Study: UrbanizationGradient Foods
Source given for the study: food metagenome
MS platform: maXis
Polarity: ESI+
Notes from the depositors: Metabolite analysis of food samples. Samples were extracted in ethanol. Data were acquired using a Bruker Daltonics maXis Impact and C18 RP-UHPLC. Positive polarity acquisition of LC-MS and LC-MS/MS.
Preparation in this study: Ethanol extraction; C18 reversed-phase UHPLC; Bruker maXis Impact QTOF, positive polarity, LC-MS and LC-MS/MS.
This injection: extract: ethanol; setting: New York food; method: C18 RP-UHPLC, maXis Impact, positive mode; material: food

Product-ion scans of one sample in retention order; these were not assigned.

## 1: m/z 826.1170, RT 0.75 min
{188.0713 / 25.1 | 189.0733 / 5.3 | 203.0586 / 5.9 | 205.0982 / 14.4 | 622.0270 / 100.0 | 623.0329 / 13.3 | 624.0352 / 4.7 | 644.0145 / 6.8}

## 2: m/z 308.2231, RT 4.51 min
{136.0730 / 4.7 | 164.0564 / 5.2 | 179.1299 / 18.4 | 234.1376 / 8.2 | 262.2160 / 20.6 | 290.2106 / 95.4 | 291.2149 / 16.5 | 308.2225 / 100.0}

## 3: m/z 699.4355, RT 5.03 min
{247.0873 / 5.0 | 351.1889 / 4.8 | 369.1965 / 100.0 | 370.1992 / 23.6 | 371.2004 / 5.1 | 387.2056 / 93.6 | 388.2094 / 18.6 | 699.4383 / 15.3}

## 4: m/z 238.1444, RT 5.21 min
{109.0659 / 9.1 | 119.0882 / 5.2 | 121.0885 / 6.7 | 136.1130 / 26.9 | 137.1063 / 4.9 | 148.0761 / 36.6 | 149.0785 / 8.0 | 178.1221 / 100.0 | 179.1257 / 7.8 | 238.1427 / 11.0}

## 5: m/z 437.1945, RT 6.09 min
{259.1207 / 2.5 | 353.1976 / 5.7 | 371.2134 / 11.6 | 437.1931 / 100.0}

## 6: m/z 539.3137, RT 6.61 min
{104.1074 / 37.8 | 146.9821 / 14.3 | 184.0744 / 5.2 | 337.2738 / 14.4 | 473.1985 / 5.7 | 483.2483 / 100.0 | 484.2532 / 15.7 | 502.3300 / 7.5 | 539.3135 / 4.6}

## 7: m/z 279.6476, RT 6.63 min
{86.0963 / 14.2 | 104.1084 / 52.1 | 112.9922 / 22.5 | 118.9201 / 10.5 | 124.9998 / 24.6 | 131.0018 / 17.3 | 136.9332 / 26.7 | 149.0133 / 23.4 | 154.9408 / 24.2 | 161.0982 / 12.0 | 162.9465 / 17.3 | 172.9532 / 12.4 | 180.9565 / 16.5 | 184.0738 / 100.0 | 190.9645 / 15.3 | 198.9687 / 34.0 | 216.9805 / 34.0 | 228.9784 / 11.9}

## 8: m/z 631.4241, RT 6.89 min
{317.1798 / 22.1 | 318.1801 / 5.0 | 335.1902 / 100.0 | 336.1920 / 19.3 | 353.2006 / 73.2 | 354.2022 / 12.2}

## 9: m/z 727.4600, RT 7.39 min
{727.3718 / 3.4 | 727.4619 / 100.0}

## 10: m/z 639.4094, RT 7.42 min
{553.2957 / 1.1 | 639.4093 / 100.0}

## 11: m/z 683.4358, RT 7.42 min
{683.4339 / 100.0}

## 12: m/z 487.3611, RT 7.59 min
{487.2657 / 4.5 | 487.3617 / 100.0}
